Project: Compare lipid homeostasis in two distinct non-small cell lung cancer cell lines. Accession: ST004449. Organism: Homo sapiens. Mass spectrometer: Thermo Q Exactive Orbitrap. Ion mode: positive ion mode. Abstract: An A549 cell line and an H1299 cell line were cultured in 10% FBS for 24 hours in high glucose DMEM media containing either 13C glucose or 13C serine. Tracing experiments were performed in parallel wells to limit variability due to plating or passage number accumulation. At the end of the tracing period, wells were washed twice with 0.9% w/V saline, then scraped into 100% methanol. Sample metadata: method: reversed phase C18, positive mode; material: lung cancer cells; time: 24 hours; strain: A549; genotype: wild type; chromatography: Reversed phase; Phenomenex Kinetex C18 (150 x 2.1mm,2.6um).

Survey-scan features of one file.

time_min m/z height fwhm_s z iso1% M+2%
10.52 893.6745 2.6e6 6 1 54 18
10.52 884.5247 2.3e6 6 1 51 27
10.52 1184.7707 2.2e6 5 1 67 29
10.52 881.5147 2.0e6 6 1 49 25
10.52 594.8741 1.9e6 6 2 64 -
10.52 1206.7528 1.8e6 6 1 64 25
10.52 610.5395 1.7e6 6 1 49 -
10.52 612.5462 1.6e6 6 1 44 -
10.52 608.5328 1.2e6 6 - - -
10.52 862.5421 1.2e6 6 1 48 -
10.52 274.0917 1.1e6 5 - - -
10.52 859.5323 1.1e6 6 1 77 37
10.52 614.5532 9.7e5 6 1 37 48
10.52 609.5363 9.1e5 6 - - -
10.52 551.5583 8.5e5 6 1 46 -
10.52 906.5071 7.5e5 6 1 54 -
10.52 892.5514 7.5e5 6 1 57 92
10.52 606.5261 7.3e5 6 - - -
10.52 607.5296 7.0e5 5 - - -
10.52 731.6216 6.5e5 6 1 51 -
10.52 575.5027 6.4e5 12 1 43 28
10.52 614.8698 6.4e5 6 2 68 -
10.52 890.5446 5.4e5 6 1 75 -
10.52 713.6111 5.2e5 6 1 62 -
10.52 292.1022 5.0e5 6 - - -
10.52 1228.7344 4.7e5 6 1 74 30
10.52 896.5663 4.5e5 6 1 50 40
10.52 870.5676 4.3e5 6 1 62 89
10.52 1166.7594 4.1e5 5 1 67 -
10.52 879.5696 4.0e5 6 1 54 24
10.52 888.5372 4.0e5 4 1 84 -
10.52 876.5562 3.8e5 5 1 45 30
10.52 868.5595 3.1e5 6 - - -
10.52 584.5331 2.8e5 10 - - -
10.52 753.5744 2.7e5 5 1 35 -
10.52 914.5347 2.7e5 6 1 63 105
10.55 599.2553 6.6e5 5 1 26 -
10.55 463.3767 3.0e5 7 - - -
10.55 604.2105 2.5e5 5 - - -
10.55 439.3541 2.3e5 5 1 44 -
